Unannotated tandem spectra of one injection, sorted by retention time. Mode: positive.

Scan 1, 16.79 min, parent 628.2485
strong (>30%): 185.164 213.159
medium (5-30%): 120.079 166.085 186.167 214.164 227.175 294.141 300.192 430.145 446.207
weak (<5%): 136.078 247.074 522.149

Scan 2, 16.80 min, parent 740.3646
strong (>30%): 166.088 279.132
medium (5-30%): 56.068 143.118 160.106 167.031 171.111 201.120 203.106 213.158 215.140 223.085 243.136 244.147 300.140 301.195 316.108 326.183 350.197 427.243 447.221 492.213 499.727 515.160 574.328 585.729 594.741 736.891

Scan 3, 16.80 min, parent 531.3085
strong (>30%): 215.139
medium (5-30%): 120.080 121.083 129.103 136.076 169.131 201.123 213.162 216.141 228.131 229.121 263.138 267.107 272.160 286.171 299.180 350.696 362.204 363.213
weak (<5%): 110.070 118.086 155.082 199.180 229.159 285.150 329.152 330.152 355.191

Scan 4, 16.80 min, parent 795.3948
strong (>30%): 169.097 384.185 580.282
medium (5-30%): 181.093 185.169 197.130 201.124 216.101 229.152 258.105 281.155 295.111 295.143 300.136 301.141 313.153 385.185 413.193 435.209 439.225 463.197 464.216 497.213 498.218 515.226 516.227 581.279 582.281

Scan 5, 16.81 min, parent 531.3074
strong (>30%): 215.140
medium (5-30%): 120.080 132.101 136.076 137.080 213.157 216.141 229.151 243.132 362.206 363.204 410.223
weak (<5%): 187.110 203.063 264.142 350.690 424.217

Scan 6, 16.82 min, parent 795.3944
strong (>30%): 169.096 229.119 300.139 384.189 515.226 580.278 581.283
medium (5-30%): 120.081 143.078 166.085 188.103 201.124 213.166 216.097 229.155 281.148 295.105 357.192 367.164 412.192 439.225 463.203 497.229 498.202 516.229 678.292 681.318 777.337

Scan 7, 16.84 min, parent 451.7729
strong (>30%): 173.128
medium (5-30%): 118.087 174.131 201.124 254.160 302.170 342.694 351.699 401.226
weak (<5%): 136.075

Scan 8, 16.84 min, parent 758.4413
strong (>30%): 187.108
medium (5-30%): 166.083 188.114 279.172 288.154 401.240 402.247
weak (<5%): 273.142

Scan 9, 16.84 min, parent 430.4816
strong (>30%): 120.081 129.102 157.060 166.087 185.165
medium (5-30%): 131.082 132.102 159.077 167.091 173.128 175.072 186.169 187.071 199.069 201.124 203.065 205.116 213.159 229.164 231.115 231.170 240.095 242.186 260.087 277.119 300.151 331.160 359.156

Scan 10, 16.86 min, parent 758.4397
strong (>30%): 187.107
medium (5-30%): 188.109 277.117 279.169 288.155 289.163 401.241
weak (<5%): 120.080 189.058 189.115 201.128 307.675 314.208 402.236 414.246

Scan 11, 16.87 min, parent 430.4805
strong (>30%): 120.080 166.086 185.164 213.161
medium (5-30%): 98.984 118.084 121.084 129.102 132.101 157.059 171.109 173.128 175.070 187.071 197.129 201.123 203.066 231.110 240.102 242.185 243.189 245.185 247.127 260.090 276.134 277.118 314.205 341.253

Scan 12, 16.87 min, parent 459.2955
strong (>30%): 120.082 129.102 187.108 199.180 201.123 227.177 233.114
medium (5-30%): 118.088 132.104 136.074 152.072 159.092 165.056 167.044 173.129 183.114 198.073 200.186 215.100 219.133 225.100 226.118 228.134 229.118 237.134 246.180 252.177 263.136

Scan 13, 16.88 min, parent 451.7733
strong (>30%): 173.129
medium (5-30%): 174.131 201.123 254.161 293.160 351.700 401.229
weak (<5%): 352.203

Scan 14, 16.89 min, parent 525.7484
strong (>30%): 129.102 130.066 260.197 273.134 301.131
medium (5-30%): 101.072 104.053 130.113 132.100 133.062 136.079 142.061 143.117 159.091 199.085 203.103 211.143 215.134 235.107 254.154 256.107 261.204 274.134 277.112 277.144 302.128 416.168 491.149

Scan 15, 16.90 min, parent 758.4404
strong (>30%): 187.107
medium (5-30%): 136.074 155.082 188.111 189.115 215.096 229.151 277.121 279.172 288.156 301.155 375.228 389.123 401.233 414.242 416.248 451.760 484.249 500.326 505.678 525.732 557.266 558.807 629.278 629.329 639.223 665.362 749.927

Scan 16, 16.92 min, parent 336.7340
strong (>30%): 132.102 187.143 197.103 233.148 299.219 327.213
medium (5-30%): 112.084 124.109 133.107 140.080 150.112 152.105 154.098 156.086 157.106 169.110 186.137 188.070 213.090 213.147 214.128 282.196 300.221 309.204 310.189 326.230 328.217 329.217

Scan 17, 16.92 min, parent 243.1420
strong (>30%): 115.054 151.030 168.057
medium (5-30%): 97.084 97.952 107.048 116.061 117.058 118.063 132.082 132.105 133.088 136.070 142.018 152.035 153.031 155.109 169.059 170.055 181.107 197.124
weak (<5%): 113.062 135.100 143.061 143.969 144.059 149.092 171.064

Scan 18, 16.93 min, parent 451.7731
strong (>30%): 173.128
medium (5-30%): 118.086 174.132 201.123 254.161 293.161 351.700 401.230
weak (<5%): 128.106 352.201

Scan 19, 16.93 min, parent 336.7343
strong (>30%): 132.102 299.219 327.214
medium (5-30%): 112.089 113.073 116.068 120.081 127.084 141.135 150.114 152.109 155.081 157.108 169.111 187.144 188.068 197.102 198.106 214.130 215.132 233.151 264.029 282.191 300.222 309.208 310.189 326.228 328.214

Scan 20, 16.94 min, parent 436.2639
strong (>30%): 102.056 120.080 129.102 136.076 165.054 186.122 215.139 226.120 233.148 243.147 271.150 386.178
medium (5-30%): 130.051 130.106 132.100 182.080 183.109 187.144 201.120 209.095 228.131 229.158 244.145 285.193 368.168 386.236 387.179 398.275

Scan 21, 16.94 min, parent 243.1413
strong (>30%): 115.054 116.062 151.030 168.057 170.055
medium (5-30%): 71.084 96.047 104.049 110.908 112.965 113.013 114.035 114.105 121.102 125.016 126.019 132.080 132.997 133.089 143.062 145.004 153.032 155.032 157.002 166.998 169.060 171.057 231.014

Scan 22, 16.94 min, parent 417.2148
strong (>30%): 110.071 120.080 143.119 155.093 159.112 160.116 252.144 263.139 278.122 284.195 295.152
medium (5-30%): 132.102 138.068 187.145 201.126 215.140 217.132 227.177 229.119 245.187 246.184 247.128 264.139 272.138 397.281 406.183 407.165 408.172

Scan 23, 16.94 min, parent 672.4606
strong (>30%): 120.080 132.106 157.110 185.163 187.142 189.091 197.087 212.142 213.167 215.138 217.071 221.088 229.152 231.141 243.129 263.137 265.120 282.200 298.156 299.214 327.161 339.238 343.188 354.163 355.155 426.201 541.351 559.372

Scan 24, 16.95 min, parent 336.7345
strong (>30%): 132.102 299.218 327.215
medium (5-30%): 104.052 112.086 115.085 120.079 150.114 152.104 155.081 157.112 159.091 169.109 187.144 195.122 197.103 214.129 215.139 233.148 234.151 268.170 282.192 285.192 300.221 310.185 311.213 326.229 328.214

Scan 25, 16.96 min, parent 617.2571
strong (>30%): 120.082 166.086 185.165 277.117
medium (5-30%): 102.052 118.087 167.091 186.168 201.126 213.161 215.137 229.155 233.165 244.096 258.108 263.138 276.130 294.141 300.195 312.149 340.146 343.166 416.219 421.689 430.176 442.159 559.237 560.745

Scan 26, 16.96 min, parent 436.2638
strong (>30%): 102.054 120.082 129.102 132.101 136.075 165.057 187.145 226.117 233.149 243.145 271.149 386.179
medium (5-30%): 110.071 121.086 182.080 184.098 186.122 197.128 209.092 215.140 234.149 267.105 297.167 314.198 356.221 369.148 398.275 399.260

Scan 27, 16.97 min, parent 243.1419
strong (>30%): 115.054 116.062 151.030 168.057 170.054
medium (5-30%): 91.052 96.043 117.935 121.942 123.081 125.023 131.070 132.079 133.089 133.972 134.094 143.064 149.004 152.034 152.960 153.032 154.029 155.033 156.994 165.133 167.997 169.062 169.971

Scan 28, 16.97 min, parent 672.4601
strong (>30%): 115.088 129.101 132.100 136.076 159.094 166.086 182.083 187.114 200.141 201.125 211.105 215.134 226.118 227.105 229.114 230.110 231.119 233.155 234.121 243.135 263.100 294.151 298.171 315.172 325.146 403.249 477.240 559.354

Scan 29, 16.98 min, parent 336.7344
strong (>30%): 132.103 197.103 299.219 327.213 328.215
medium (5-30%): 120.081 129.104 141.140 145.059 150.112 155.081 157.110 159.088 169.107 169.133 186.132 187.143 188.068 188.150 214.129 215.139 223.067 233.148 268.164 282.192 300.225 309.200 326.228

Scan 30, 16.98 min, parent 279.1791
strong (>30%): 120.080
medium (5-30%): 90.041 91.057 98.064 103.055 105.070 108.010 109.997 110.071 113.068 121.045 121.086 129.105 130.064 131.052 132.012 133.014 145.073 147.084 154.058 159.081 168.007 170.067 193.081 199.013 216.047 241.051 262.127

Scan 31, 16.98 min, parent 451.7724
strong (>30%): 120.080 173.128 184.072 201.123 230.078 233.163 417.245
medium (5-30%): 118.087 129.102 150.059 157.132 165.056 174.130 185.054 187.107 189.070 202.081 212.066 213.048 234.168 235.104 281.112 286.148 298.140 328.059 343.159 385.183 435.326

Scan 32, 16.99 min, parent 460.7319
strong (>30%): 120.080 263.139
medium (5-30%): 110.071 129.103 136.077 159.076 166.086 197.124 199.177 200.138 215.138 216.140 217.083 217.133 225.100 231.116 242.120 243.133 264.142 270.107 307.142 330.161 339.175 340.198 365.153 399.168 434.201 435.162

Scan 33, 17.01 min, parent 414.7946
strong (>30%): 120.080 159.112 201.123 246.179 263.137 284.195
medium (5-30%): 110.072 114.089 121.084 132.100 143.118 147.112 150.062 155.095 160.117 171.111 187.107 217.096 229.120 247.126 252.148 278.125 295.150 359.270 363.176 397.286 406.180 407.169

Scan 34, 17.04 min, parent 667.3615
strong (>30%): 230.113
medium (5-30%): 120.079 132.102 133.063 136.073 185.091 187.106 201.123 204.090 213.093 215.138 226.119 227.101 229.153 231.119 245.183 279.133 286.139 297.156 325.151 326.158 343.198 355.151 438.239 439.237
weak (<5%): 173.088 229.119 243.100

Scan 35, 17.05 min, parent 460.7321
strong (>30%): 120.081 166.086 263.141
medium (5-30%): 118.085 121.083 129.101 132.103 136.076 172.109 187.146 189.088 189.129 201.127 215.138 217.083 225.100 227.174 228.136 229.152 231.116 233.153 243.129 245.188 264.140 315.660 330.165 342.212 428.180

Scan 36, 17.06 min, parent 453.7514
strong (>30%): 229.154
medium (5-30%): 98.026 110.073 116.073 120.080 132.102 136.079 173.129 174.130 200.139 201.122 202.078 212.101 217.075 217.116 228.134 230.077 230.154 231.096 272.142 281.114 288.203 293.162 342.240 347.660 405.104 417.246 435.324

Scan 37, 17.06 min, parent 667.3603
strong (>30%): 230.114 325.151
medium (5-30%): 101.072 120.080 129.101 136.075 155.120 160.091 166.089 171.110 182.080 187.108 203.075 213.086 215.140 226.117 227.120 228.132 231.113 233.113 279.134 297.160 327.158 355.157 363.164 386.164 429.279 504.213

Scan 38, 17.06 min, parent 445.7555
strong (>30%): 229.155 230.156 233.150 243.134 385.219
medium (5-30%): 102.054 120.081 136.075 147.113 157.136 166.088 173.090 183.114 185.130 187.108 187.145 201.124 203.143 213.155 215.098 215.137 231.166 242.148 251.098 298.190 313.236 386.225 438.244

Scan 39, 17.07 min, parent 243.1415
strong (>30%): 115.054 116.062 151.032 168.057
medium (5-30%): 117.062 132.081 132.101 133.087 152.033 153.029 169.058 170.054 171.056
weak (<5%): 130.068 154.028

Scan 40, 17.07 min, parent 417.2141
strong (>30%): 110.071 120.081 252.145 263.140 278.122
medium (5-30%): 116.071 136.076 137.078 143.117 155.092 171.111 183.151 185.129 185.162 187.145 189.122 199.182 201.122 202.076 231.167 259.100 286.138 295.156 296.153 389.153 391.216 406.182 407.168

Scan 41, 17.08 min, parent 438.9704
strong (>30%): 120.081 136.075 165.055 182.081 201.123 215.142 229.155
medium (5-30%): 110.072 113.071 123.043 129.104 130.065 137.079 147.112 183.085 183.113 183.149 184.099 211.141 243.105 260.198 267.108 287.135 322.170 361.193 374.160 379.179 398.179

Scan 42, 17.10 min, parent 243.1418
strong (>30%): 115.054 116.062 151.030 168.058 170.055
medium (5-30%): 117.067 123.048 125.016 127.030 132.080 132.102 133.088 143.064 152.032 153.030 169.063 171.056
weak (<5%): 89.037 96.082 120.082 129.016 132.980 146.068 172.074 182.998 192.154 223.064

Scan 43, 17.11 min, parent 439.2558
strong (>30%): 201.123
medium (5-30%): 101.071 110.069 119.050 120.081 121.084 129.103 130.085 136.076 141.099 147.113 156.103 165.055 182.081 183.113 202.127 203.131 215.140 226.080 229.119 229.153 243.107 260.195 279.163 373.209 390.175 395.201 407.267

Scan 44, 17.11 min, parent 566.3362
strong (>30%): 136.075 201.122 249.158 253.118 296.197
medium (5-30%): 118.084 120.080 129.101 132.102 159.093 165.056 173.128 182.080 183.115 183.151 193.095 215.139 229.114 229.157 236.094 238.118 243.133 254.120 278.153 297.201 300.176 314.205 326.180

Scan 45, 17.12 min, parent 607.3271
strong (>30%): 120.081 157.134 177.102 185.128 201.087 205.097 219.099 242.149 277.117 334.139 361.222
medium (5-30%): 178.106 186.128 201.124 202.090 206.101 243.150 249.123 278.121 287.176 353.181 362.224 366.166 389.217 390.216 405.175 457.204 490.267

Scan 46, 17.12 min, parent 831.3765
strong (>30%): 229.155
medium (5-30%): 136.075 230.158 231.160 250.118 251.104 259.107 278.115 279.095 294.143 295.164 336.119 365.145 394.174 405.139 409.210 422.168 423.146 491.192 492.172 502.151 519.181 520.180 536.246 537.194 553.272 700.257 701.257

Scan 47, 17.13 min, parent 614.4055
strong (>30%): 200.103 299.171 313.186 314.188 384.224
medium (5-30%): 101.072 120.080 129.102 136.075 155.080 157.134 159.092 172.110 185.129 185.165 187.107 201.105 201.122 229.153 242.148 254.151 282.145 300.182 327.161 341.180 370.210 385.226 483.290

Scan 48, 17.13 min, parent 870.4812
strong (>30%): 279.136 398.164 628.328
medium (5-30%): 213.084 229.157 231.163 243.136 280.140 283.172 359.229 360.231 388.155 430.241 455.201 458.247 475.266 498.237 519.301 545.278 612.317 622.284 629.341 640.297 642.300 644.346 721.346 722.347 739.361

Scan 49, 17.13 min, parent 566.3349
strong (>30%): 129.103 136.076 173.128 182.082 201.122 249.158 253.117 296.196
medium (5-30%): 110.070 119.045 120.082 143.117 165.054 183.112 193.097 215.136 227.073 229.155 239.102 240.137 250.157 254.126 255.152 277.155 314.207 319.168 364.175 431.288

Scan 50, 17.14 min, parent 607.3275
strong (>30%): 120.080 157.134 177.102 185.129 201.087 205.097 219.096 242.149 277.117 334.141 361.223
medium (5-30%): 121.083 166.083 197.125 202.089 243.150 249.127 250.126 314.169 318.181 335.138 362.226 366.165 389.220 405.180 447.228 490.266 518.260

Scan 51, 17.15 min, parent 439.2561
strong (>30%): 201.123
medium (5-30%): 101.072 120.081 130.087 136.076 141.102 147.112 156.101 165.054 182.081 183.112 184.097 202.128 229.118 229.155 234.122 243.109 260.196 262.117 345.151 373.151 390.176 407.264
weak (<5%): 129.103 357.181 376.194

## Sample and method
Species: Homo sapiens
Mass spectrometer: maXis
Clinical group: cystic fibrosis
Material: sputum
Method: maXis instrument, HPLC
Title: CF sputum HPLC CF v non-CF maxis
